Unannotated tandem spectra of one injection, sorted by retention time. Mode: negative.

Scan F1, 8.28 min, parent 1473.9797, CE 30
        Product m/z  Relative intensity
            78.9577                 264
            96.9681                  33
           152.9948                 408
           279.2328                1000
           304.2317                  28
           305.2485                 204
           415.2262                 124
           433.2353                  58
           441.2410                  27
           695.4703                  52
           721.4838                  76
          1473.9819                  40

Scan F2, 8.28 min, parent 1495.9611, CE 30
        Product m/z  Relative intensity
            78.9578                  97
           134.9837                  23
           152.9947                 216
           254.9436                  35
           279.2329                1000
           279.2689                  21
           304.2286                  49
           304.2674                  32
           305.2496                 262
           415.2237                 110
           712.1049                  22
           853.4375                  30
           879.4576                  64
          1495.9677                 158

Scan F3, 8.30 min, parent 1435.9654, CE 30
        Product m/z  Relative intensity
            78.9576                 155
           152.9948                 326
           267.2333                 148
           279.2326                1000
           304.2340                 179
           371.1927                  74
           415.2269                 101
           706.7046                  69

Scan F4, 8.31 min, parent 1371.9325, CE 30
        Product m/z  Relative intensity
            78.9576                 412
           120.0543                 102
           152.9941                 399
           227.2009                 146
           253.2182                1000
           279.2319                 199
           281.2498                 360
           304.2271                 191
           304.2608                 272
           389.2098                 118
           424.3314                  97
           434.1602                 122
          1304.7446                 124

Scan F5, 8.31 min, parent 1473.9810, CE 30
        Product m/z  Relative intensity
            78.9577                 285
            96.9683                  44
           152.9949                 384
           279.2331                1000
           304.2364                  34
           305.2488                 203
           415.2260                 158
           433.2371                  55
           695.4667                 113
           721.4793                 115
          1473.9836                  67

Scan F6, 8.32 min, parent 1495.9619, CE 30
        Product m/z  Relative intensity
            78.9578                  69
           152.9950                 239
           279.2328                1000
           304.2596                 158
           305.2478                 228
           415.2275                  56
           565.9856                  31
           712.1135                  67
           743.3306                  32
          1209.6548                  38
          1495.9619                 151

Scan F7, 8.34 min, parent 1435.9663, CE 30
        Product m/z  Relative intensity
            78.9577                 195
           152.9951                 543
           267.2332                 177
           279.2327                1000
           304.2564                 411
           415.2195                  98
           729.3652                 105
          1115.0157                 114
          1199.6237                 114
          1388.7964                 116
          1409.1945                 118

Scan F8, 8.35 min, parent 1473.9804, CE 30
        Product m/z  Relative intensity
            78.9578                 301
            94.0372                  20
            96.9687                  23
           152.9947                 446
           273.9888                  22
           279.2330                1000
           281.2482                  82
           286.3482                  23
           303.2335                  80
           304.2600                 103
           305.2495                 104
           349.0601                  23
           415.2265                 104
           433.2350                  82
           533.1755                  23
           695.4683                  40
           697.4830                  27
           712.4417                  27
           719.4770                  30
           721.4814                  36
          1473.9788                 107

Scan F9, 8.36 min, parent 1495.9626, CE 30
        Product m/z  Relative intensity
           152.1445                  52
           152.9946                 116
           279.2327                1000
           281.2480                  83
           304.2272                  99
           304.2620                 117
           305.2507                  72
           313.0081                  54
           415.2233                  85
           711.3486                  66
           905.1104                  60
          1359.4202                  59

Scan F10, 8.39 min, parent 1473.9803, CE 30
        Product m/z  Relative intensity
            78.9577                 336
            96.9685                  47
           152.9949                 440
           279.2328                1000
           281.2488                 203
           303.2328                 135
           304.2471                  50
           415.2262                 166
           417.2418                  38
           433.2361                  74
           695.4669                  20
           697.4809                  90
           719.4633                  83
          1473.9962                  76

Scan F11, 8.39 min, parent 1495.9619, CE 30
        Product m/z  Relative intensity
            78.9581                 132
           152.9944                 292
           171.9389                  35
           254.9458                  33
           279.2327                1000
           281.2481                 237
           303.2329                  65
           304.2243                  74
           304.2646                  99
           415.2269                 121
           712.6237                  76
           913.7833                  39

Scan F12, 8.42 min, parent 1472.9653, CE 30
        Product m/z  Relative intensity
            78.9576                  71
           134.0605                  50
           152.9946                 282
           240.1509                  45
           279.2331                1000
           280.2364                 301
           281.2495                 159
           304.2507                 235
           310.9678                  54
           415.2239                  62
           488.0547                  54
           512.2170                  54
           711.2784                  52
          1171.3744                  50
          1246.1620                  58
          1472.9548                 215

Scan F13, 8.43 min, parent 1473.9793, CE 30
        Product m/z  Relative intensity
            78.9577                 344
            96.9682                  29
           152.9948                 451
           279.2329                1000
           280.2370                  32
           281.2484                 265
           303.2327                  84
           304.2403                  41
           415.2260                 134
           433.2360                  59
           697.4768                  78
           719.4659                  65
          1473.9745                  62

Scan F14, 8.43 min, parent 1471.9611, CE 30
        Product m/z  Relative intensity
            78.9576                  73
           152.9950                 241
           254.9432                  23
           279.2330                1000
           279.2603                  24
           281.2483                 235
           304.2576                  58
           415.2285                 105
           711.2961                  25
           853.4361                  33
           855.4565                  68
          1471.9592                 166

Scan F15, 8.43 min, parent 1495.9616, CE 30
        Product m/z  Relative intensity
           106.1326                  93
           132.9456                 101
           152.9952                 362
           220.8784                  89
           270.7800                  90
           279.2325                1000
           281.2488                 396
           303.2324                 119
           304.2401                 532
           380.1287                 106
           461.7141                 101
          1495.9471                 201

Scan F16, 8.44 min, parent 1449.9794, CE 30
        Product m/z  Relative intensity
            78.9577                 265
            96.9683                  28
           152.9949                 376
           279.2329                1000
           281.2485                 179
           304.2444                  22
           415.2254                 177
           433.2369                  55
           695.4658                 105
           697.4813                 110
          1449.9797                  71

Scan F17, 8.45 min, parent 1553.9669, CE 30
        Product m/z  Relative intensity
            79.5008                 413
            83.4311                 408
           279.2326                 788
           300.2838                 484
           304.2275                1000
           352.5805                 472
           711.3302                 537
          1134.1071                 503

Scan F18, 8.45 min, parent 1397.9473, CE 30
        Product m/z  Relative intensity
            78.9579                 406
            80.0509                  76
            83.0380                  86
           152.9945                 708
           227.2014                 338
           253.2173                 680
           255.2334                 144
           256.2944                  88
           279.2330                1000
           281.2484                 423
           304.2316                 215
           697.4897                  93
           711.9117                 174
          1279.9865                  96
          1290.7798                  92
          1384.5959                  98

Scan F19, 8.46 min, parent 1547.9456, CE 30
        Product m/z  Relative intensity
            70.4674                 243
            71.4504                 247
            86.8004                 218
           119.4823                 284
           144.4342                 219
           150.0956                 271
           152.9961                 255
           181.2833                 295
           213.6311                 232
           304.2569                1000
           436.8517                 270
           436.9939                 292
           711.2112                 363
           753.9910                 298
          1154.4860                 304

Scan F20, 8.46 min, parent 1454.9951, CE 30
        Product m/z  Relative intensity
            78.9578                 658
            90.9034                 124
           152.9951                 315
           193.2316                 138
           196.9468                 144
           265.7268                 131
           279.2327                 831
           280.2349                1000
           281.2423                 316
           282.2509                 172
           303.9571                 147
           304.2379                 648
           536.3232                 143
           543.3551                 137
           552.9490                 160
           711.2773                 179
          1063.3083                 139
          1454.9857                 250

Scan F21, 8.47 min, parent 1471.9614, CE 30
        Product m/z  Relative intensity
            78.9577                  84
           152.9949                 228
           254.9436                  42
           279.2329                1000
           281.2486                 222
           415.2250                 100
           853.4374                  59
           855.4553                  62
          1471.9614                 148

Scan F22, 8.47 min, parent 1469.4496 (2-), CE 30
        Product m/z  Relative intensity
            85.4352                 112
           110.3855                 111
           120.7451                 127
           136.4399                 113
           139.0120                 116
           279.2333                1000
           281.2482                 233
           304.2601                 540
           413.5613                 118
           711.2039                 146
           718.1541                 125
          1940.4791                 174

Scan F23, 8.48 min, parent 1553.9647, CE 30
        Product m/z  Relative intensity
            96.8637                 182
           279.2316                 325
           304.2538                1000
           407.9283                 193
           426.6972                 196
           470.1181                 196
           713.1603                 196
           836.9390                 215

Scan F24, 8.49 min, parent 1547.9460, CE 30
        Product m/z  Relative intensity
            93.0813                 245
           105.7958                 247
           108.7929                 231
           117.7317                 262
           117.7579                 263
           136.3662                 243
           202.2031                 296
           288.9203                 554
           304.2306                1000
           326.9371                 292
           344.9460                 569
           436.9918                 442
           713.0298                 437

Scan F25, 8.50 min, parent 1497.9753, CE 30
        Product m/z  Relative intensity
            78.9578                  84
           122.8466                  67
           152.9949                 283
           279.2337                1000
           280.1144                  71
           304.2644                 220
           307.2635                 154
           362.0580                  78
           488.0938                  79
           663.4107                  77
           711.2665                 103
          1497.9668                 155

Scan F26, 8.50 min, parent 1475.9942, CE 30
        Product m/z  Relative intensity
            78.9577                 296
            96.9683                  37
           152.9949                 361
           279.2330                1000
           304.2375                  21
           307.2643                 183
           415.2262                 139
           433.2354                  49
           695.4651                  88
           723.5004                  87
          1475.9956                  72

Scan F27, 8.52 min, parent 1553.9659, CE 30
        Product m/z  Relative intensity
            86.9858                 252
           138.3009                 275
           147.2383                 259
           279.2324                1000
           284.8903                 287
           304.2630                 583
          1210.3684                 327

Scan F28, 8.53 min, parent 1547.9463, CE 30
        Product m/z  Relative intensity
            71.9115                 178
            80.0240                 169
            90.2379                 170
           121.9249                 204
           249.7910                 204
           288.9210                 453
           304.2543                1000
           401.3406                 188
           436.9991                 227
           465.1310                 193
           551.2191                 246
           619.2717                 247
          1269.1006                 198

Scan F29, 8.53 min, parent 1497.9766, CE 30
        Product m/z  Relative intensity
           111.9388                  31
           152.9946                 186
           155.1648                  29
           189.1952                  28
           279.2328                1000
           304.2216                  55
           304.2598                 132
           307.2653                 206
           415.2258                 156
           567.1431                  35
           711.2041                  31
           711.3261                  35
           853.4452                  62
          1497.9857                 222

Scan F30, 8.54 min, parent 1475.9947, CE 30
        Product m/z  Relative intensity
            78.9577                 308
            96.9685                  38
           152.9948                 400
           279.2329                1000
           281.2474                  29
           305.2486                  31
           307.2641                 168
           415.2256                 127
           433.2361                  60
           695.4686                  99
           723.4980                  92
          1475.9941                  70

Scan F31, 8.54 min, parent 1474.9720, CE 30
        Product m/z  Relative intensity
            78.9579                 360
           152.9944                 583
           279.2325                1000
           280.2357                 564
           281.2437                 107
           282.2504                 111
           304.2580                 261
           543.0443                  76
           776.5679                  71
           957.9922                  81
          1049.4066                  81
          1474.9863                 112

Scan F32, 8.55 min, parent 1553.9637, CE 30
        Product m/z  Relative intensity
            80.0707                 162
            80.6021                 174
           120.3847                 188
           150.0725                 178
           169.5864                 189
           185.6541                 227
           225.4134                 200
           304.2194                 233
           304.2542                1000
           402.6673                 226
           428.2290                 206
           711.2255                 202
           960.3837                 210

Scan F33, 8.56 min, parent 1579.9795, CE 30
        Product m/z  Relative intensity
            80.6045                 250
            94.6237                 176
           125.5700                 215
           153.3201                 184
           171.1941                 221
           217.5579                 191
           259.9141                 209
           279.2311                 264
           304.2505                1000
           522.1296                 201
           671.0290                 231
           711.1827                 295

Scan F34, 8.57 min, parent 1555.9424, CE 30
        Product m/z  Relative intensity
            98.0559                 174
           100.0178                 173
           122.9283                 172
           132.1479                 180
           162.3096                 172
           189.8844                 218
           213.8759                 215
           279.2336                 330
           304.2564                1000
           712.1846                 233

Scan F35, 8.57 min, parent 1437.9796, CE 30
        Product m/z  Relative intensity
           152.9953                 347
           161.9266                 230
           164.9869                 236
           279.2336                1000
           304.2584                 986
           555.6591                 232
           711.2667                 322
           763.4014                 227
          1178.2223                 224

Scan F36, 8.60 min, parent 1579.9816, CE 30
        Product m/z  Relative intensity
           124.1729                 410
           145.5494                 501
           162.0520                 397
           175.1654                 500
           279.2318                 736
           285.4914                 412
           288.4884                 420
           304.2610                1000
           575.4744                 499
           711.2599                 460
           746.1253                 406
          1204.0876                 413

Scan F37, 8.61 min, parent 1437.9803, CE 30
        Product m/z  Relative intensity
            78.9576                 368
            83.0673                  86
           152.9947                 609
           267.2328                 166
           279.2318                1000
           281.2469                 109
           304.2379                 450
           520.4569                  98
           711.2216                 128

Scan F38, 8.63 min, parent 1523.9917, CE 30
        Product m/z  Relative intensity
           104.2575                 192
           179.0824                 187
           262.1815                 246
           279.2329                1000
           304.2268                 360
           304.2660                 429
           478.0881                 201
           536.2024                 233
           634.7481                 216
           711.9331                 312

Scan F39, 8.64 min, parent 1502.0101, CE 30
        Product m/z  Relative intensity
            78.9578                 387
            96.3549                  32
            96.9680                  34
           137.0623                  37
           152.9947                 556
           226.8834                  32
           237.8183                  38
           279.2328                1000
           281.2479                  60
           304.2342                 103
           305.2498                 259
           307.2646                 134
           415.2255                 158
           524.8093                  46
           695.4593                  36
           721.4843                  47
           723.5062                  58
           726.7493                  33
           750.4711                  35
          1502.0110                  48

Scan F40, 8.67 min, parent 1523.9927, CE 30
        Product m/z  Relative intensity
            73.5585                  49
            75.1160                  70
            76.4731                  54
            78.9580                 203
            80.8463                  47
           107.5447                  48
           111.5868                  50
           143.9322                  50
           152.9946                 297
           165.6616                  49
           179.5667                  53
           279.2330                1000
           280.2173                  58
           281.2481                  77
           281.4381                  52
           304.2295                 143
           304.2704                  96
           305.2491                  68
           333.2785                  89
           420.0581                  55
           491.3877                  64
           494.5609                  60
           604.1467                  52
           688.5826                  66
           711.2690                  75
          1077.3279                  63
          1523.9774                  78

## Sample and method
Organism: Homo sapiens
Instrument: Thermo Q Exactive HF hybrid Orbitrap
Method: reversed phase C18, negative mode
Time: 12 days
Material: iPSC-derived cardiomyocytes
Treatment: fatty acid supplementation
Mass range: highmz
Genotype: HADHA mutant
Study: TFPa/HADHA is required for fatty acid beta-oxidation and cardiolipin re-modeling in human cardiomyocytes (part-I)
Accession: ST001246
